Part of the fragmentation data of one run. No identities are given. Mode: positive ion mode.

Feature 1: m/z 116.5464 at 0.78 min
87.0261|16; 96.0416|16; 105.0394|78; 114.0442|100; 115.0062|51

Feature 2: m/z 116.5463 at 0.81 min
77.0585|8; 96.0327|23; 105.0381|100; 114.0435|57; 115.0056|35

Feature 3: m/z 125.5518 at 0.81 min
88.9530|27; 89.9676|40; 96.0328|29; 100.9917|18; 102.9689|3; 105.0390|100; 107.0003|29; 107.9750|22; 114.0429|26; 116.0071|5; 120.9822|31

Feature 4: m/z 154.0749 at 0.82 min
87.0293|1; 96.0332|5; 105.0383|11; 114.0443|7; 115.0075|2; 125.0544|4; 133.0155|3; 134.0599|6; 144.0269|1; 151.0276|4; 154.0754|100

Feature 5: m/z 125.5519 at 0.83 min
87.0300|28; 96.0322|17; 97.0056|22; 105.0369|43; 114.0414|100; 115.0052|29; 117.0428|24; 118.1595|4

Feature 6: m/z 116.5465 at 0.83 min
105.0372|53; 114.0430|100; 115.0061|8

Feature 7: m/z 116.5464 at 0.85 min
78.0243|11; 96.0319|8; 96.9948|7; 105.0396|39; 114.0445|100; 115.0033|13

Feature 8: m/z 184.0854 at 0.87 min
98.0023|6; 105.0374|6; 113.0387|7; 117.0386|29; 119.0032|3; 126.0442|100; 127.0475|7; 131.9737|6; 134.9421|5; 135.0226|4; 141.9613|3; 142.9841|9; 154.0722|14; 155.0778|4; 156.9698|5; 163.0313|6; 184.0858|89

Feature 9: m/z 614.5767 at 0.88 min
115.0038|18; 151.0289|11; 154.0750|100; 173.0484|36; 191.0615|17; 207.0545|11; 249.0064|12; 271.9825|12; 277.9249|14; 288.9788|12; 307.1414|35; 308.1600|10; 309.1539|11; 322.9382|10; 329.3622|13; 341.9344|13; 385.0079|9; 390.8001|8; 394.0988|8; 404.9830|12; 410.9588|10; 416.9410|11; 437.1039|8; 443.9007|21; 451.9576|11; 461.0418|10; 475.9563|17; 478.8694|12; 491.9073|12; 519.3944|11; 540.9044|17; 547.5397|74; 548.0214|27; 549.0480|9; 556.5406|35; 568.0378|9

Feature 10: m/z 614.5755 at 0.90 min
154.0554|30; 154.0747|70; 155.0791|21; 165.0459|19; 171.0287|41; 191.0543|22; 192.0595|24; 209.0705|39; 227.9865|17; 229.9339|25; 236.9557|24; 300.8856|42; 307.1566|34; 320.1217|27; 321.9463|58; 326.3975|23; 341.0634|20; 341.9377|20; 390.9731|21; 393.1079|24; 437.0007|20; 438.0732|21; 443.8719|22; 447.9907|19; 453.9483|36; 467.2231|34; 479.4033|21; 480.4948|18; 484.9519|42; 502.8979|26; 503.9224|20; 507.5073|42; 547.5337|100; 556.5345|53; 557.0396|18; 568.0511|28

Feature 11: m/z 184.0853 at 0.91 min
84.9530|3; 90.9501|6; 107.8935|4; 117.0382|22; 119.0381|4; 125.1396|3; 126.0443|100; 126.0768|3; 127.0449|4; 134.9487|3; 135.0241|3; 135.0497|12; 141.9564|4; 143.9956|4; 148.9648|3; 154.0727|6; 155.0614|6; 159.9702|6; 181.0434|5; 184.0863|96

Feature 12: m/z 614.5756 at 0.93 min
151.0335|16; 154.0753|100; 156.0744|12; 246.9496|12; 293.0261|11; 299.9224|11; 306.1956|13; 307.1447|29; 308.1737|10; 311.1297|10; 318.8275|12; 326.8340|16; 337.9307|16; 361.0669|13; 363.0711|11; 385.8010|13; 397.9972|14; 403.9763|14; 425.8201|16; 436.9972|11; 439.0144|13; 445.0817|16; 457.9499|13; 465.0686|16; 466.9647|11; 483.0605|10; 483.9826|10; 504.2042|11; 537.8839|12; 545.9490|12; 547.5341|68; 548.0280|11; 548.1324|14; 549.0864|12; 556.5368|38; 565.9673|19

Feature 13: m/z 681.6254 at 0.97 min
125.0531|3; 154.0742|100; 155.0792|5; 156.0626|4; 173.0456|6; 191.0586|7; 209.0674|5; 307.1443|14; 308.1440|3; 547.5279|51; 548.0330|15; 556.5361|11; 557.0430|11; 557.5554|3; 579.9492|3; 614.5786|8

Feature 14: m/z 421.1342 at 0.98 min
157.0824|62; 172.0310|6; 191.0617|7; 193.0546|23; 194.9901|8; 209.0710|7; 211.0647|44; 217.1015|12; 229.1506|6; 241.0348|85; 242.0352|22; 243.0367|6; 257.0307|5; 259.0457|50; 259.0969|7; 260.0447|6; 261.0464|6; 267.0194|7; 270.9193|10; 286.0999|6; 287.0408|100; 288.0401|9; 289.1000|16; 296.7412|9; 303.0789|8; 305.0492|38; 305.0987|6; 306.0558|10; 307.1414|14; 323.1131|18; 329.1320|6; 373.0055|5; 374.2320|8; 375.1108|9; 419.2462|5; 421.1311|7

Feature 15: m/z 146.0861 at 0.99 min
81.0182|11; 110.0066|8; 115.0238|12; 125.0282|15; 125.8812|4; 128.0191|13; 129.0492|11; 133.9780|12; 136.0506|15; 142.9848|57; 146.0844|100

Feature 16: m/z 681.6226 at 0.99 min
154.0752|100; 171.0277|3; 173.0469|6; 189.0390|3; 191.0659|5; 227.9200|3; 276.1196|4; 307.1434|18; 352.4184|4; 547.5252|63; 548.0290|11; 548.5518|3; 549.5218|6; 551.6218|4; 556.5284|13; 614.5765|14; 677.9814|4

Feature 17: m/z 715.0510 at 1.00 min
157.1474|6; 290.9005|5; 314.8536|7; 330.9339|8; 332.8612|11; 350.8719|12; 368.8840|10; 370.9741|8; 374.8193|9; 375.8257|7; 389.9808|5; 392.8353|19; 407.9922|5; 410.8380|25; 411.8489|9; 428.8534|36; 429.8557|9; 430.9434|8; 436.3896|5; 446.8654|19; 447.8554|6; 448.8484|6; 464.8699|13; 465.8790|13; 466.9555|17; 475.2657|5; 482.8947|7; 484.9676|24; 485.9741|9; 486.9692|6; 574.4007|5; 580.9557|100; 581.9532|18; 582.9551|9; 583.9634|6; 653.9181|5

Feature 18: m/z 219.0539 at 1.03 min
113.0138|3; 115.0092|8; 125.0567|3; 131.0059|2; 133.0176|15; 145.0732|3; 149.0145|7; 151.0231|5; 152.0599|3; 154.0746|75; 158.0882|2; 165.0422|3; 169.0391|5; 173.0476|4; 175.0227|2; 189.0489|9; 191.0587|32; 192.0593|4; 202.9792|3; 207.0560|25; 208.0434|3; 209.0708|70; 209.9450|3; 210.0756|3; 212.9467|3; 219.0542|100

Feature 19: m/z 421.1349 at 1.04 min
133.0814|15; 157.0803|28; 169.0412|15; 175.1450|13; 182.9913|10; 193.0548|14; 207.0308|12; 211.0625|18; 229.0008|10; 239.0352|10; 241.0380|85; 242.0337|9; 245.9600|12; 259.0453|31; 279.0757|11; 287.0407|100; 287.0976|15; 288.0465|11; 288.9271|11; 289.0839|8; 303.0840|10; 305.0209|9; 305.0516|84; 306.0542|8; 307.1461|21; 308.2834|12; 314.9457|16; 337.8495|10; 340.8838|8; 344.8362|12; 368.8822|16; 377.8899|14; 389.9864|11; 394.1273|11; 395.9511|19; 402.2602|8

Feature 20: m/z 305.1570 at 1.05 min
107.0696|7; 133.0211|4; 158.0234|6; 165.0299|9; 174.9752|5; 201.0950|2; 209.0680|11; 211.0621|15; 217.0061|7; 219.0505|5; 226.0813|7; 237.0626|13; 244.9038|9; 275.0064|6; 275.0355|6; 294.9102|6; 303.1144|10; 303.1400|5; 305.1545|100

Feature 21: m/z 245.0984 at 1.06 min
96.0421|7; 112.0386|10; 210.9962|10; 211.0256|12; 217.0607|9; 222.0820|13; 240.0478|9; 240.9641|15; 245.1004|100

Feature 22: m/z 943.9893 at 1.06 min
157.0853|6; 424.9208|5; 558.7186|5; 585.6132|9; 694.8184|3; 695.4437|2; 763.3306|5; 809.7225|11; 852.7798|4; 859.6252|7; 875.0731|6; 940.9803|7; 943.9918|100

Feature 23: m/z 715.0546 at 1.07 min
314.8475|75; 350.8745|20; 353.8725|19; 356.9503|18; 368.8817|30; 370.9694|30; 374.8225|36; 375.8161|40; 386.9089|24; 392.8253|53; 410.8397|36; 411.8610|24; 412.8354|27; 423.0145|24; 428.8533|67; 429.8519|45; 446.8591|100; 449.8018|20; 456.8284|22; 464.8776|35; 465.0433|22; 466.9584|55; 480.7578|21; 482.8962|36; 484.9675|70; 485.7275|18; 487.7621|19; 502.9843|41; 521.8588|24; 526.8309|19; 562.9399|28; 580.9563|95; 581.9507|23; 582.9535|57; 606.3843|20; 647.7421|18

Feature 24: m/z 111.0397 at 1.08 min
74.9753|57; 79.0178|60; 87.0054|22; 91.0289|75; 99.9455|13; 101.0948|43; 109.0355|100

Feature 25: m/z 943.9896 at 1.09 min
395.4782|6; 586.7499|7; 598.9185|5; 624.8680|2; 630.9081|3; 668.7241|5; 670.8117|5; 706.8223|5; 708.9761|3; 718.7543|5; 718.9455|4; 922.6481|7; 943.9945|100

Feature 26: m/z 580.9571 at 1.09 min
239.8899|14; 264.8719|15; 267.8734|15; 293.1771|17; 302.8506|18; 316.8225|16; 330.9454|15; 350.8747|46; 374.8223|37; 378.4150|16; 389.9783|20; 392.8278|42; 393.8243|18; 394.8173|31; 407.9979|24; 410.8393|42; 428.8525|59; 428.9668|16; 429.8700|19; 430.8496|19; 446.8649|61; 446.9681|15; 447.8688|17; 448.0081|14; 452.9249|16; 464.8816|46; 465.8819|23; 472.4786|20; 480.9045|25; 482.8766|27; 484.9659|19; 490.0495|20; 520.9174|16; 562.9460|74; 563.9631|21; 580.9583|100

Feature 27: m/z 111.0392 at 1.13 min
88.0236|38; 91.0280|43; 97.0310|100; 100.0332|59

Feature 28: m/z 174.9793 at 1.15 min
107.0395|3; 107.1475|2; 114.0428|15; 134.0184|4; 138.9595|12; 139.9624|14; 141.0931|9; 146.9574|9; 148.9670|6; 154.0715|38; 156.9746|14; 157.0979|6; 157.9666|11; 157.9993|3; 158.1197|7; 172.9655|11; 174.9827|100

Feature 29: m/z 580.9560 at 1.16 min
296.8506|16; 308.9203|14; 314.8540|18; 332.8640|25; 350.8734|18; 351.8250|12; 368.8945|12; 375.8164|16; 386.8806|11; 392.8332|35; 410.8414|31; 418.9608|14; 428.8548|32; 429.8480|15; 430.8622|17; 432.8464|11; 433.9956|19; 446.2858|16; 446.8630|78; 447.8470|16; 448.8575|11; 448.8831|15; 448.9884|11; 464.8718|15; 465.8810|21; 466.9645|40; 467.2544|12; 476.9504|12; 506.0154|12; 507.7950|11; 507.9746|14; 517.2651|12; 529.4683|18; 561.6115|11; 562.9421|21; 580.9571|100

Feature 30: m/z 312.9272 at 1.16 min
153.0319|14; 222.0358|14; 228.8653|16; 230.0387|15; 230.9246|14; 239.1405|12; 241.1659|5; 248.9530|3; 258.9007|36; 258.9521|18; 259.8907|28; 260.8933|21; 265.0117|16; 268.1558|17; 268.9127|16; 274.8879|17; 276.8987|58; 277.0061|20; 277.9125|26; 278.9054|12; 282.8849|25; 289.9250|18; 294.9193|55; 295.0124|20; 295.9188|35; 301.9034|25; 311.0750|10; 312.9295|100

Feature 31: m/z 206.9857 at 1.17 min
139.0478|5; 162.0091|14; 165.0359|46; 165.1227|12; 170.9566|38; 182.9800|26; 184.9577|42; 188.9727|30; 189.0000|16; 189.0736|100; 189.9778|24; 194.9065|30; 200.9922|42; 202.9773|30

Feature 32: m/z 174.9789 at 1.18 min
116.0495|6; 116.9739|10; 117.9288|6; 125.0060|4; 125.0568|9; 134.9768|7; 138.9622|5; 142.9853|7; 143.0457|7; 144.0092|8; 151.0360|11; 154.0777|44; 156.9712|8; 156.9824|7; 157.0905|10; 157.9598|6; 158.9740|2; 174.9798|100

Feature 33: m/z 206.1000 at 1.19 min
89.9396|15; 105.0311|18; 124.9739|24; 134.9454|13; 139.0508|24; 144.0852|14; 146.0576|53; 147.0269|9; 158.9654|10; 162.0080|12; 170.0602|10; 170.9603|20; 176.9772|22; 184.9626|13; 184.9854|13; 188.0711|100; 188.1183|23; 188.9708|40; 189.0791|15; 190.0309|4; 206.1005|11

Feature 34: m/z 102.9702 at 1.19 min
84.9610|100; 88.0237|26; 97.0277|13; 102.9711|22

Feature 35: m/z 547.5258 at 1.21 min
112.9906|50; 171.0315|57; 173.0549|84; 191.0582|65; 193.0495|70; 273.8880|34; 300.9160|88; 338.9079|18; 368.8955|98; 380.9530|43; 413.2593|70; 413.2873|47; 419.8154|68; 430.8060|59; 439.8127|100; 450.9200|77; 457.4252|81; 462.3490|73; 466.8820|64; 468.9483|45; 474.8348|32; 490.1288|64; 491.8363|57; 492.7713|24; 492.8375|21; 494.8304|49; 496.1292|30; 500.8195|36; 510.9084|50; 511.6925|15; 518.9512|52; 526.9945|66; 530.9637|41; 541.4468|78; 545.7963|71

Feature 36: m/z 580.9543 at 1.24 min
157.0830|17; 308.3382|29; 314.8571|14; 320.9177|25; 332.8643|22; 337.9211|14; 348.8873|27; 367.8642|19; 368.8862|17; 375.8196|31; 376.8345|48; 384.0208|15; 406.9867|19; 408.3537|20; 410.7725|16; 410.8380|39; 411.8455|27; 428.8557|39; 429.1380|19; 434.7921|17; 446.8605|100; 464.8792|18; 467.9271|17; 467.9807|18; 468.9767|17; 481.7850|21; 482.8752|15; 484.9716|54; 498.5589|16; 502.9755|26; 503.9450|18; 542.8432|14; 547.5450|19; 562.9520|17; 564.7615|15; 580.9587|81

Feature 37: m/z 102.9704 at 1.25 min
79.0165|4; 84.9604|100; 88.0222|34; 91.1195|5; 102.9702|24

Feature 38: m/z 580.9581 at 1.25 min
157.0818|27; 214.9243|18; 254.8854|22; 308.9143|18; 314.8582|22; 315.8551|21; 326.3262|27; 332.8783|24; 352.8639|21; 358.8082|17; 368.8900|56; 374.8225|35; 375.8152|15; 386.8964|20; 388.9797|39; 392.8325|17; 408.3885|24; 408.9235|18; 410.0157|17; 410.8417|53; 428.8503|29; 446.8623|77; 447.8603|16; 448.8672|24; 464.8707|17; 469.9805|26; 473.4202|32; 482.8864|20; 484.9635|23; 485.9854|19; 499.8905|16; 502.9691|39; 524.8234|19; 545.2676|22; 562.9774|25; 580.9574|100

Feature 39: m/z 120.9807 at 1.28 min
84.9599|100; 88.0230|6; 102.9708|75; 120.9802|55

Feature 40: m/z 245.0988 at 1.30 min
105.0354|16; 157.0815|10; 184.9743|5; 189.9240|6; 191.0743|8; 198.9597|21; 199.9854|14; 216.9686|10; 228.0612|9; 230.9334|9; 245.1013|100

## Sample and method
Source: Homo sapiens
Instrument: maXis
Clinical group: healthy
Material: facial skin swab
Extract: ethanol-water 1:1
Method: C18 reverse phase, ESI positive, maXis
Study: Shiseido skin samples
